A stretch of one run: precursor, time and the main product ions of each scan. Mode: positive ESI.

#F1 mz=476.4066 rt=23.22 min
peak_list = [(467.823,10),(459.369,13),(458.421,10),(457.529,3),(433.243,2),(420.372,7),(365.258,7),(364.344,100),(363.383,4),(321.345,9),(235.214,3),(209.158,4)]

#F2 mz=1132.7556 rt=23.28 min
peak_list = [(309.277,100),(227.199,30),(199.168,10),(171.137,33),(155.069,2),(133.085,9),(111.044,5),(99.044,5)]

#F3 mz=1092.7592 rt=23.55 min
peak_list = [(1076.550,3),(1075.744,100),(1031.775,3),(767.470,5),(485.489,3),(441.344,6),(397.319,4),(353.242,9),(335.282,3),(309.245,46)]

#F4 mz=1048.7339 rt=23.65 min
peak_list = [(1031.814,100),(987.801,2),(943.797,2),(723.613,3),(529.449,2),(485.423,3),(441.398,7),(397.407,2),(353.326,6),(309.291,45)]

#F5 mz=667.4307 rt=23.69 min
peak_list = [(659.044,16),(651.211,9),(650.569,50),(649.447,100),(635.575,15),(632.612,29),(631.513,12),(623.531,9),(621.739,8),(617.740,8),(611.141,25),(609.455,58),(607.459,40),(594.530,8),(593.469,10),(591.468,15),(573.386,9),(543.430,12),(535.312,8),(517.381,9),(387.310,8),(277.150,8)]

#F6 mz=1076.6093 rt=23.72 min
peak_list = [(1059.776,51),(1058.691,12),(1016.430,2),(1013.576,3),(991.606,2),(990.894,2),(877.870,2),(791.656,4),(780.771,2),(777.394,2),(657.952,2),(629.496,2),(593.521,3),(547.600,3),(507.292,5),(389.356,3),(371.333,3),(327.392,7),(297.331,4),(284.191,3),(283.234,100)]

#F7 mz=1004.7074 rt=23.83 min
peak_list = [(988.470,3),(987.857,100),(987.251,12),(943.763,3),(679.578,4),(485.363,3),(441.397,6),(397.403,3),(353.319,8),(335.314,3),(309.305,50)]

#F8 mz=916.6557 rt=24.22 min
peak_list = [(900.434,3),(899.765,100),(899.158,11),(855.675,3),(591.502,2),(485.347,2),(441.319,6),(397.300,2),(353.294,6),(335.283,2),(309.300,47)]

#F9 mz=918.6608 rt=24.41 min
peak_list = [(831.584,4),(311.284,37),(310.281,90),(309.278,100),(177.111,4),(134.089,6),(133.085,24),(90.063,3)]

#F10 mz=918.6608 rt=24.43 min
peak_list = [(901.772,100),(900.703,7),(831.789,3),(354.332,2),(353.374,3),(311.312,8),(310.309,21),(309.304,16)]

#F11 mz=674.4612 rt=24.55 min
peak_list = [(665.686,10),(658.099,5),(657.324,78),(655.954,4),(639.512,22),(616.525,3),(615.510,2),(602.025,3),(601.394,100),(600.312,8),(589.650,2),(583.447,14),(545.330,52),(527.430,3),(379.403,3),(184.087,4)]

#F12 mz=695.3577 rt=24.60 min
peak_list = [(687.019,100),(678.604,78),(677.604,67),(665.062,10),(647.593,12),(640.744,11),(639.466,46),(638.601,11),(635.544,15),(631.623,9),(622.540,13),(621.510,19),(607.489,10),(594.457,48),(583.339,13),(580.703,10),(475.352,11),(371.250,11),(369.370,14),(291.279,9),(283.320,12),(184.171,9)]

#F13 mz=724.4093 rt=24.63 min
peak_list = [(716.161,10),(707.681,51),(706.653,100),(705.704,21),(692.583,31),(691.692,8),(690.576,23),(689.658,26),(675.594,23),(674.905,10),(666.635,10),(665.741,8),(664.613,19),(661.513,17),(650.650,10),(648.692,7),(638.538,15),(637.583,24),(636.765,10),(626.761,8),(625.757,19),(283.303,8)]

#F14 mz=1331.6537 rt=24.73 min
peak_list = [(1314.025,80),(1295.569,19),(1281.545,22),(1257.851,100),(1244.895,20),(1241.343,23),(1042.380,30),(965.496,12),(963.647,40),(920.751,61),(920.036,36),(843.630,24),(785.776,43),(745.651,10),(744.467,35),(695.491,71),(692.917,20),(689.543,13),(625.324,61),(525.427,51),(488.474,19),(483.044,13)]

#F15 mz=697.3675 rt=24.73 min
peak_list = [(659.284,10),(638.303,3),(637.303,26),(582.243,5),(581.240,100),(525.176,22),(393.085,8),(376.260,3),(337.019,2),(283.262,22),(133.085,2),(102.128,7)]

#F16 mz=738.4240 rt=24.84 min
peak_list = [(730.159,9),(721.586,58),(720.600,73),(719.914,21),(708.476,11),(706.613,7),(704.758,9),(693.670,11),(689.609,21),(682.484,8),(678.812,26),(664.445,11),(662.916,7),(661.716,7),(659.466,30),(640.655,10),(637.407,100),(595.569,10),(585.515,8),(311.372,7),(283.294,30),(184.084,13)]

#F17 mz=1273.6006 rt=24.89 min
peak_list = [(638.007,3),(637.375,100),(581.261,47),(525.238,19),(469.120,2)]

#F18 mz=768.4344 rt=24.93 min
peak_list = [(751.672,88),(750.704,100),(738.240,16),(736.441,35),(733.709,29),(724.599,13),(721.565,13),(710.646,22),(709.729,16),(708.797,20),(708.119,18),(660.396,18),(659.434,25),(627.816,76),(626.623,15),(565.624,17),(555.893,14),(533.506,11),(483.986,15),(311.321,19),(310.383,17),(184.088,14)]

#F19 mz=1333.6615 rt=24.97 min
peak_list = [(1293.789,15),(1273.843,16),(1167.893,34),(1133.011,43),(1110.158,43),(1037.366,21),(1022.052,23),(949.943,20),(925.880,31),(837.301,22),(833.624,12),(697.539,100),(634.570,22),(389.340,35),(374.429,28)]

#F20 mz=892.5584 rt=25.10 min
peak_list = [(637.306,7),(581.240,100),(526.168,3),(525.178,54),(469.115,10),(393.085,32),(337.022,18),(295.107,2),(256.262,22),(239.045,2),(184.073,5),(147.116,3)]

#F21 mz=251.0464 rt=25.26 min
peak_list = [(233.263,100),(215.185,2),(209.152,5),(195.236,3),(193.222,7),(191.216,6),(175.173,3),(163.214,6),(149.128,5),(137.173,6),(135.148,3),(123.118,4)]

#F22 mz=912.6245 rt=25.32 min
peak_list = [(895.731,100),(894.836,9),(894.084,2),(725.702,4),(713.620,2),(669.586,2),(563.530,2),(531.507,2),(487.415,4),(475.316,2),(431.410,4),(359.411,4),(309.333,25),(227.174,89)]

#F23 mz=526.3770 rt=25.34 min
peak_list = [(509.474,6),(508.458,100),(507.476,21),(506.511,3),(470.175,19),(469.230,4),(186.005,3),(185.005,6),(184.062,14)]

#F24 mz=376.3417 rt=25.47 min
peak_list = [(359.309,6),(358.366,15),(341.350,4),(320.337,4),(316.260,2),(293.330,3),(261.311,2),(235.242,2),(191.192,3),(137.141,4),(131.067,100),(127.123,3),(113.057,26),(99.096,3),(97.126,4),(85.070,8)]

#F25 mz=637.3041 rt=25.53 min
peak_list = [(637.303,15),(581.241,100),(525.179,37),(469.116,4),(393.086,15),(337.023,6)]

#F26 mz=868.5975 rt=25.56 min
peak_list = [(309.278,19),(227.200,100),(207.997,3),(199.168,22),(171.137,98),(155.070,3),(133.085,3),(111.044,4),(99.044,3)]

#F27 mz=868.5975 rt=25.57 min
peak_list = [(851.697,100),(850.703,6),(781.669,4),(683.751,5),(661.765,2),(531.506,2),(487.483,3),(475.442,2),(431.367,3),(309.284,20),(227.165,60),(199.189,8)]

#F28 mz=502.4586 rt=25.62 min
peak_list = [(485.412,6),(484.424,3),(391.077,5),(390.381,100),(389.374,8),(363.367,42),(251.290,3),(140.092,5)]

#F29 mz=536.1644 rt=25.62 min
peak_list = [(503.105,3),(415.035,47),(359.027,16),(355.068,3),(344.975,21),(341.017,8),(326.965,5),(299.061,100),(281.050,60),(239.094,6),(225.042,4),(223.063,10),(221.083,12),(184.072,2),(167.055,14),(149.044,51),(147.065,3)]

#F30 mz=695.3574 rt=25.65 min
peak_list = [(635.284,14),(355.926,5),(354.693,8),(311.284,27),(310.281,42),(309.278,31),(283.264,11),(268.157,7),(221.128,5),(184.073,100),(133.086,9),(120.955,6),(102.127,13),(94.972,5)]

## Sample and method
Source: Homo sapiens
Mass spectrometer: LTQ Orbitrap Velos
Preparation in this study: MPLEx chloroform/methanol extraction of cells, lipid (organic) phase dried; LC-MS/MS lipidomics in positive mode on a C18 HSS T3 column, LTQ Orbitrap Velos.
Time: 12 h
Material: primary lung fibroblasts
Method: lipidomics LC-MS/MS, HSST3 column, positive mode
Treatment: mock infection (control)
Study: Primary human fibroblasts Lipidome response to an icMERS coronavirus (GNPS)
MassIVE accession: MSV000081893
